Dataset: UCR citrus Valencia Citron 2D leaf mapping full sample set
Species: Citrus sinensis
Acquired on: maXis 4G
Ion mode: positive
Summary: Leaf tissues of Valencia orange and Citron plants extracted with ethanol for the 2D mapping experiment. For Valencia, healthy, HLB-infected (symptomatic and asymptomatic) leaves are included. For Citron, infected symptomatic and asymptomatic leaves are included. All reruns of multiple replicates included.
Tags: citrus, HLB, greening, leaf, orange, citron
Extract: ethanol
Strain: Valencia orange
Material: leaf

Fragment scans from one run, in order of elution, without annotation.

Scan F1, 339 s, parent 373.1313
peak_mz	int [%]
133.0667	5
183.0282	7
228.0241	5
271.0656	6
286.0431	6
300.0859	5
313.0346	6
325.0678	11
328.0593	6
343.0860	95
344.0649	5
344.0923	8
358.1082	14
373.1335	100

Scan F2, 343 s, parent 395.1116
peak_mz	int [%]
135.0794	12
161.0157	9
197.0510	7
198.1085	8
199.8039	8
227.0273	9
243.0186	4
261.1381	4
268.0412	6
271.0909	5
365.0617	35
366.0681	15
380.0912	6
395.1129	100

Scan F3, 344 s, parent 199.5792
peak_mz	int [%]
134.0693	12
139.9813	11
144.0453	29
152.0260	14
157.0602	12
158.0259	12
158.9615	13
163.0753	11
164.0715	12
165.0479	30
173.0331	20
174.0545	100
183.0530	18
188.0723	52

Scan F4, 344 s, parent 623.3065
peak_mz	int [%]
159.0632	4
267.9456	4
273.1130	5
311.9471	4
323.1497	100
324.1547	11
331.9476	5
352.9512	4
394.0028	4
413.9687	4
502.5090	4
540.0226	7
591.1891	5
593.2153	4

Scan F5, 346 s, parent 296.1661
peak_mz	int [%]
103.0481	4
123.0393	4
131.0514	43
135.0832	27
136.0831	12
166.1246	31
177.0600	6
180.0702	5
184.1363	6
190.0854	5
248.2385	4
256.1204	4
276.1978	4
296.1668	100

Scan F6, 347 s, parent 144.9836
peak_mz	int [%]
84.9541	5
99.0832	5
121.9677	100
123.9653	9
125.9551	5
131.9627	50
133.9650	3
134.0324	4
144.9856	74

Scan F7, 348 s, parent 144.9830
peak_mz	int [%]
80.9413	4
103.9486	3
103.9573	4
115.9721	3
121.9671	100
122.9722	9
123.9636	16
131.9622	33
144.9845	61

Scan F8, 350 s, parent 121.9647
peak_mz	int [%]
118.5308	18
121.9654	100

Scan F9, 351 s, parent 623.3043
peak_mz	int [%]
323.1475	100
324.1505	19
330.4054	2
419.3180	3
478.9876	2
547.4507	2
599.0059	2

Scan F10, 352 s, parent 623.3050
peak_mz	int [%]
165.0292	16
173.9647	11
228.9181	15
246.9311	10
290.9233	15
323.1466	100
324.1489	19
332.2778	11
335.1528	16
353.9544	11
377.7133	11
506.5102	14
558.0247	12
615.9696	12

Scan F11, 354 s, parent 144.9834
peak_mz	int [%]
89.0059	5
106.0473	5
121.9664	100
123.9652	18
131.9631	34
133.9615	5
142.0403	6
144.9852	50

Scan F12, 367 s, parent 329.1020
peak_mz	int [%]
136.0141	14
148.9769	8
149.0620	9
197.0587	8
253.0514	11
268.0768	20
269.0747	13
272.0590	10
296.0649	9
297.0685	12
312.8864	10
314.0776	29
327.1512	11
329.1055	100

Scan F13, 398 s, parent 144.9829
peak_mz	int [%]
84.9603	3
117.0560	4
121.9665	100
122.0238	3
122.9585	4
123.9066	3
123.9641	8
130.0710	3
131.9630	36
132.9655	5
144.9811	52

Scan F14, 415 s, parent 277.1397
peak_mz	int [%]
95.0890	11
97.1089	7
113.0609	6
124.0844	7
131.0054	22
147.0343	6
150.0687	7
156.0361	38
167.0217	6
177.0048	7
216.0466	8
231.0162	7
261.0756	7
277.1419	100

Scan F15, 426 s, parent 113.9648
peak_mz	int [%]
90.9335	25
90.9459	27
91.0014	100
91.0673	12
100.9475	23
113.9663	32

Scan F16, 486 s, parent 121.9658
peak_mz	int [%]
100.0039	11
103.9465	7
112.0099	8
116.9767	7
121.9655	100

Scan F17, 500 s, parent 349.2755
peak_mz	int [%]
123.0853	7
135.1157	5
167.1310	5
177.0512	5
179.1468	23
193.1565	6
211.0967	4
218.9974	5
245.1576	5
272.2132	5
303.1938	4
304.0266	4
314.9202	6
349.2776	100

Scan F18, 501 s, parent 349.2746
peak_mz	int [%]
109.0461	3
125.0916	2
129.0690	2
179.1451	41
180.1495	6
200.8785	4
256.9449	3
275.1979	3
282.1194	2
302.8906	3
311.6614	3
315.1779	3
331.2599	4
349.2768	100

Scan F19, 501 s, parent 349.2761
peak_mz	int [%]
95.0870	1
123.0819	6
179.1443	11
180.1527	2
193.1564	3
195.0108	2
196.1171	2
223.9392	2
268.9165	2
297.1276	2
315.6814	2
327.1570	2
328.3605	2
349.2766	100

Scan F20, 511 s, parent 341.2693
peak_mz	int [%]
123.1159	7
167.1390	5
174.9798	5
192.8872	8
203.9914	6
247.1240	10
267.1711	9
280.2386	5
287.9473	8
310.8719	4
341.2692	100

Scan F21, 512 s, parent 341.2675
peak_mz	int [%]
144.9850	8
172.9872	6
203.9936	11
206.0405	12
242.8851	7
271.9200	6
293.2128	6
294.2159	5
301.1382	5
339.2781	11
341.2681	100

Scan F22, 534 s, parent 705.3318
peak_mz	int [%]
180.1074	4
269.1279	3
431.2055	3
433.2006	5
447.2188	9
474.2104	4
476.2180	3
535.2256	11
536.2458	5
549.2528	4
608.2643	100
609.2679	43
610.2739	8
705.3331	4

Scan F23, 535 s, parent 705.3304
peak_mz	int [%]
315.1582	7
416.1703	6
434.2230	7
447.2238	23
475.2120	34
476.2118	12
535.2330	36
536.2297	7
549.2496	7
580.2995	6
607.2394	7
608.2632	100
609.2726	39
610.2632	12

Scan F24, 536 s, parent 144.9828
peak_mz	int [%]
121.9665	100
123.9629	8
131.9626	36
132.9667	2
133.9613	5
144.9837	55

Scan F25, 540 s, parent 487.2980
peak_mz	int [%]
182.0689	9
263.0040	13
263.0511	38
319.0782	9
319.1072	38
320.1140	12
375.1736	100
376.1795	13
377.1750	12
393.9913	9
430.3017	10
431.2352	43
432.2369	23
487.3028	67

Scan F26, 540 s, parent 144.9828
peak_mz	int [%]
121.9665	100
123.9646	14
131.9623	38
133.9602	5
144.9828	52

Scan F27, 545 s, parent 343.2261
peak_mz	int [%]
125.9882	8
133.1002	13
149.1334	6
165.1296	6
251.0911	10
259.8526	7
303.1751	10
325.1488	4
341.1222	5
341.1488	22
343.2274	100

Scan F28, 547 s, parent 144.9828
peak_mz	int [%]
121.9663	100
123.9646	17
131.9624	32
133.9613	3
144.9829	51

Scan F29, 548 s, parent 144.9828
peak_mz	int [%]
103.9550	2
121.9669	100
122.9690	2
123.9636	10
131.9613	30
133.9611	5
144.9829	62

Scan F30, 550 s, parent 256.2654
peak_mz	int [%]
77.0447	11
88.0765	19
141.1261	7
157.9358	7
175.1514	7
175.9476	4
217.9669	8
232.1385	10
256.2661	100

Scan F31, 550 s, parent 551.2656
peak_mz	int [%]
391.2003	2
419.2150	2
435.2190	4
449.2323	3
461.2378	2
463.2157	3
478.2434	2
494.2730	3
521.2597	2
522.2266	2
533.2589	5
534.2611	3
549.2506	14
551.2672	100

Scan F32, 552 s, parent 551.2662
peak_mz	int [%]
393.2115	3
405.2014	2
407.2235	3
421.2158	2
435.2178	2
461.2393	2
463.2169	2
479.2378	1
507.2397	2
524.2888	2
533.2502	5
534.2573	3
549.2456	13
551.2680	100

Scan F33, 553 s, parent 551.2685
peak_mz	int [%]
144.1072	8
195.9291	7
253.1635	7
290.1230	7
321.9274	8
407.2067	7
431.1855	16
449.2306	7
460.2391	9
463.2328	8
494.2773	8
522.2620	7
533.2498	7
551.2678	100

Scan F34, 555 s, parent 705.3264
peak_mz	int [%]
251.0895	6
425.1878	6
435.2326	6
448.2324	7
475.2091	22
477.7541	6
513.4147	6
535.2371	6
549.2463	9
607.2637	6
608.2643	100
609.2654	38
610.2725	7
703.2900	7

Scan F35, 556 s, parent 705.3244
peak_mz	int [%]
417.1837	8
432.1941	8
434.2029	8
447.2187	9
475.2031	16
476.2214	13
477.2186	8
503.2183	9
535.2363	10
536.2078	8
608.1836	10
608.2648	100
609.2607	42
610.2324	9

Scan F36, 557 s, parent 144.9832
peak_mz	int [%]
121.9670	100
123.9659	12
131.9627	34
144.9843	57

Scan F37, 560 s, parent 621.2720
peak_mz	int [%]
418.1801	7
421.1961	5
433.2027	11
445.1939	4
447.2185	9
461.1915	4
519.2344	4
520.2335	5
521.2454	5
547.2291	10
548.2319	5
550.2556	8
593.2750	11
621.2728	100

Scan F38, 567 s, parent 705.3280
peak_mz	int [%]
447.2156	9
448.2276	6
462.1990	4
475.2122	14
477.2260	9
521.2526	7
535.2383	16
536.2331	8
549.2635	10
593.2454	6
607.2357	6
608.2667	100
609.2614	42
610.2781	10

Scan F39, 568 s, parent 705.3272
peak_mz	int [%]
209.1171	7
420.1874	6
446.1703	5
447.2112	19
475.2206	15
476.2198	12
519.0734	5
521.2269	11
522.2409	6
535.2339	17
549.2490	6
608.2641	100
609.2633	35
610.2629	5

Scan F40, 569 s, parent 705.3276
peak_mz	int [%]
212.9112	7
280.0815	7
447.2148	8
459.2295	10
475.2115	16
535.2374	8
548.2382	11
607.2547	9
608.2663	100
609.2585	17
611.2672	8
702.4752	7
703.4786	7
705.3354	7

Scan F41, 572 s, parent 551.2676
peak_mz	int [%]
213.1448	2
363.2082	2
407.2292	3
419.2189	2
421.2455	2
449.2351	2
460.2243	2
463.2091	3
479.2494	3
480.2455	2
533.2568	12
534.2570	4
535.2484	2
551.2674	100

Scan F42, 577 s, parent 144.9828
peak_mz	int [%]
121.9664	100
123.9640	11
131.9621	36
133.9603	3
144.9829	56

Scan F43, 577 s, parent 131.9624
peak_mz	int [%]
98.9379	3
107.9420	4
120.9633	3
121.9646	100
122.9566	5
123.9647	8
131.9614	22

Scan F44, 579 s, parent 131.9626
peak_mz	int [%]
103.9474	12
107.9444	6
121.9666	100
131.9633	21

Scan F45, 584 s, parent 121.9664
peak_mz	int [%]
98.9465	7
103.9430	5
108.9400	4
110.9371	4
116.9510	5
121.9653	100

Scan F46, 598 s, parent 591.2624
peak_mz	int [%]
109.1049	3
275.0601	3
347.1451	4
432.2325	4
445.2120	4
473.2439	3
487.2495	9
498.3679	3
505.2221	3
531.2360	5
532.2466	4
533.2499	4
589.2388	5
591.2628	100

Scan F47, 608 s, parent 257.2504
peak_mz	int [%]
75.0455	8
89.0526	7
111.1163	9
135.1182	14
159.1377	9
167.1462	7
207.9994	8
221.1519	9
223.1322	7
236.1451	7
239.2355	7
246.1589	7
247.1468	12
257.2516	100

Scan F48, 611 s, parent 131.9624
peak_mz	int [%]
117.9394	3
118.0328	6
121.9379	3
121.9672	100
124.0399	4
131.9636	37

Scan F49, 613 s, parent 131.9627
peak_mz	int [%]
80.9320	5
89.9406	4
106.1141	6
107.9441	12
116.0025	7
121.9675	100
123.9632	2
131.9622	39

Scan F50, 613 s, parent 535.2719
peak_mz	int [%]
407.2093	4
420.2313	5
431.1920	5
433.2028	6
434.2116	5
434.2634	11
435.2547	10
436.2585	5
447.2274	9
448.2176	5
448.2645	5
507.2778	9
533.2524	4
535.2756	100

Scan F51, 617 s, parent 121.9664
peak_mz	int [%]
80.9341	5
81.9972	3
98.9423	3
103.9523	2
110.9276	3
121.9649	100

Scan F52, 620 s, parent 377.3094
peak_mz	int [%]
109.0745	6
123.0810	24
151.1148	6
159.1147	6
165.1397	8
179.1423	76
193.1601	15
215.1841	6
303.2617	7
309.9830	8
321.1638	9
331.2573	7
359.2996	6
377.3060	100

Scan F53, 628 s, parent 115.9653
peak_mz	int [%]
74.9387	33
82.9934	25
83.9951	71
92.0015	100
92.9499	15
93.0040	73
96.0144	31
101.0031	33
102.9445	22
104.0092	51
105.9456	20
115.9646	62

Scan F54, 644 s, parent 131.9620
peak_mz	int [%]
103.9459	5
107.9419	9
109.9355	4
121.9153	4
121.9672	100
122.9682	11
123.9724	4
131.9602	34

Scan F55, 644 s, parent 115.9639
peak_mz	int [%]
74.9913	56
83.9921	55
87.9942	42
92.0012	51
93.0039	100
96.0048	60
98.8975	31
109.9395	35
110.0054	45
115.9648	51

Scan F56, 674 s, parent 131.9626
peak_mz	int [%]
107.8673	3
118.9608	2
121.9675	100
123.9366	2
123.9654	13
131.9632	41

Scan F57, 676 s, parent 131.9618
peak_mz	int [%]
103.0534	3
104.9447	2
107.9401	3
108.9441	2
117.9477	2
119.0149	4
121.9671	100
122.9377	2
122.9662	5
123.9660	16
131.9625	40

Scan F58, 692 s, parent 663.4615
peak_mz	int [%]
327.0779	16
383.1478	29
384.1445	11
439.2057	25
440.2086	11
495.2707	31
496.2697	26
551.3342	17
551.3705	9
607.3945	50
608.4058	12
609.4052	14
661.4665	11
663.4592	100

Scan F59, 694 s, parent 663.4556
peak_mz	int [%]
251.0504	8
327.0807	14
328.0812	9
383.1412	9
440.2092	7
495.2652	23
496.2773	11
551.3334	26
552.3376	8
607.3962	36
608.3998	7
609.3920	6
661.4631	7
663.4604	100

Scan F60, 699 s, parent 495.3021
peak_mz	int [%]
153.0031	4
192.8525	8
195.0993	5
214.8539	3
295.8959	3
324.7318	4
333.8224	5
337.3237	4
349.2948	4
366.8311	4
369.3472	4
433.1898	4
479.8370	4
495.3042	100

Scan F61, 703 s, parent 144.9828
peak_mz	int [%]
121.9668	100
123.9655	11
131.9630	32
133.9603	5
144.9830	58

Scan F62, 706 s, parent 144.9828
peak_mz	int [%]
121.9667	100
123.9650	10
131.9622	38
133.9603	4
144.9828	58

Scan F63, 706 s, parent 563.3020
peak_mz	int [%]
405.2131	7
419.2318	17
420.2331	4
433.2070	4
433.2400	4
434.2112	5
435.2521	7
447.2178	14
461.2346	8
507.2970	5
534.2686	5
535.2787	7
535.3240	4
563.3041	100

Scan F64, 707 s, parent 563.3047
peak_mz	int [%]
403.1947	4
405.2085	4
419.2254	12
420.2277	5
433.2003	8
433.2328	6
434.2547	5
435.2522	10
447.2193	12
461.2390	7
507.2821	4
535.2950	5
536.3006	4
563.3028	100

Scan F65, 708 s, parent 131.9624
peak_mz	int [%]
98.9518	5
121.9670	100
123.9688	11
131.9637	21

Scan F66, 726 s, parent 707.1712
peak_mz	int [%]
181.0743	7
182.9797	8
222.9795	7
223.9209	6
227.0485	7
253.0989	6
267.9945	6
326.9924	6
372.0967	7
415.0324	6
417.0374	9
557.7641	6
646.2968	7
707.1660	100

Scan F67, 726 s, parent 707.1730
peak_mz	int [%]
266.9993	3
268.0036	3
283.0311	4
285.0011	5
299.0643	3
325.1699	3
356.0674	3
371.0329	4
372.1041	3
373.1096	6
445.1209	3
447.1179	5
547.1973	3
707.1694	100

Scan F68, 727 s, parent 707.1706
peak_mz	int [%]
267.0063	3
275.8561	3
281.0479	4
282.0529	4
286.0307	5
318.9209	4
356.0642	3
359.0330	7
371.0941	8
373.1016	7
429.1034	4
447.1060	3
703.5088	3
707.1682	100

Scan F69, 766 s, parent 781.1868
peak_mz	int [%]
207.0292	5
297.0884	5
299.0626	9
355.0752	6
371.0935	5
375.0745	5
446.1169	5
651.4670	4
653.4668	9
654.4695	7
777.4769	6
778.5440	6
779.4802	27
781.1865	100

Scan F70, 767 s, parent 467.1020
peak_mz	int [%]
216.0801	4
295.2223	6
342.9321	5
361.2398	6
393.8172	6
407.9133	4
431.0920	9
433.2705	8
433.8207	4
435.1533	4
437.1035	5
467.1005	100

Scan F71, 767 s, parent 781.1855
peak_mz	int [%]
223.0641	7
356.0629	5
357.0706	6
361.0283	4
371.1056	7
373.0941	6
429.0906	4
430.0822	5
431.0729	5
653.4830	5
777.4703	6
778.4833	5
779.4786	15
781.1860	100

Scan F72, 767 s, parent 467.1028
peak_mz	int [%]
87.9769	10
114.0652	10
235.0962	10
239.0373	6
241.0919	8
265.0959	8
273.9632	5
295.9017	13
329.1502	10
344.0173	8
424.9772	9
425.1192	7
465.2074	6
467.1047	100

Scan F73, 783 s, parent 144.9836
peak_mz	int [%]
121.9673	100
123.9652	13
131.9630	37
133.9608	6
144.9832	53

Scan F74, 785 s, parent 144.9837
peak_mz	int [%]
121.9674	100
123.9664	12
131.9633	35
133.9611	5
144.9835	48

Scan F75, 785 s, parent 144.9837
peak_mz	int [%]
121.9674	100
123.9658	14
131.9630	38
133.9608	5
144.9837	47

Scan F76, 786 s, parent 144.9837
peak_mz	int [%]
121.9675	100
122.9692	2
123.9657	13
131.9635	32
133.9609	5
144.9837	54

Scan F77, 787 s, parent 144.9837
peak_mz	int [%]
121.9674	100
123.9661	12
131.9631	35
133.9598	5
144.9833	48

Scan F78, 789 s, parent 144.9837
peak_mz	int [%]
121.9674	100
123.9652	10
131.9632	33
133.9617	5
144.9838	61

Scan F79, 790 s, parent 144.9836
peak_mz	int [%]
121.9676	100
123.9656	11
131.9634	32
133.9611	4
144.9837	56

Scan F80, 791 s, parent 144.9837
peak_mz	int [%]
121.9672	100
123.9662	11
131.9628	40
133.9610	5
144.9840	51

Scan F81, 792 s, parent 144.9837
peak_mz	int [%]
121.9672	100
123.9652	13
131.9629	34
133.9610	3
144.9835	53

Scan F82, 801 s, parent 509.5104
peak_mz	int [%]
253.1138	9
253.2657	21
254.2471	56
255.2513	18
255.2872	11
271.2892	10
281.3015	21
282.2842	68
283.2811	18
300.3087	13
310.3089	18
342.7664	12
352.8365	9
509.5088	100

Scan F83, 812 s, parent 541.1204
peak_mz	int [%]
147.0687	4
168.0548	3
283.0462	3
299.0673	7
301.0620	8
346.9813	3
417.0496	4
505.1097	8
506.1094	7
537.5386	3
538.1614	7
539.1461	4
539.1822	3
541.1226	100

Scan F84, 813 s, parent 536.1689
peak_mz	int [%]
149.0473	29
167.0563	43
221.0848	22
239.0965	23
281.0520	48
282.0529	28
299.0631	100
300.0642	22
326.9747	22
344.9781	28
415.0426	41
503.0990	40
504.1268	24
519.1508	25

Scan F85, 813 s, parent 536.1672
peak_mz	int [%]
147.0689	16
281.0527	57
299.0632	100
300.0655	28
301.0616	24
326.9629	14
344.9781	25
415.0411	20
503.1094	50
504.1084	20
519.1414	48
520.1447	15
521.1404	14
536.1671	55

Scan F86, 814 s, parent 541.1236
peak_mz	int [%]
149.0447	4
167.0547	3
241.0816	3
283.0489	4
301.0597	8
346.9805	5
417.0425	4
505.1104	6
506.1089	5
521.1379	7
522.1446	5
538.1599	4
539.1642	3
541.1233	100

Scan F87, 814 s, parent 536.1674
peak_mz	int [%]
149.0495	22
223.0691	16
239.0955	16
281.0539	48
282.0479	13
299.0648	100
300.0694	28
301.0635	15
326.9689	13
344.9771	24
503.1123	47
504.1069	15
520.1454	13
536.1645	11

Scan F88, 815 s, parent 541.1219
peak_mz	int [%]
282.0525	5
299.0688	7
301.0615	5
302.0591	7
305.1368	5
346.9796	5
361.2784	4
505.1091	13
506.1068	6
522.1396	7
537.5358	6
538.2847	5
539.1840	4
541.1245	100

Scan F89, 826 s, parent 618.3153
peak_mz	int [%]
219.0941	27
237.1100	22
281.0766	12
299.0279	43
315.0588	34
317.0606	41
333.0688	84
334.0706	23
335.0736	33
521.2285	100
522.2299	23
523.2304	18
577.2907	42
579.2862	38

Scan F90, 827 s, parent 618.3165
peak_mz	int [%]
219.0960	14
300.0322	12
315.0613	23
317.0573	18
333.0650	77
335.0706	31
521.2301	100
522.2316	47
523.2231	45
562.2648	11
577.2922	62
578.2991	17
579.2874	21
580.2922	16

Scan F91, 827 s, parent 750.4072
peak_mz	int [%]
176.1169	4
219.0950	5
432.1179	4
449.1482	3
471.1480	4
473.1681	4
693.3508	10
694.3566	6
695.3720	4
709.3865	100
710.3814	60
711.3842	42
712.3818	11
713.3918	5
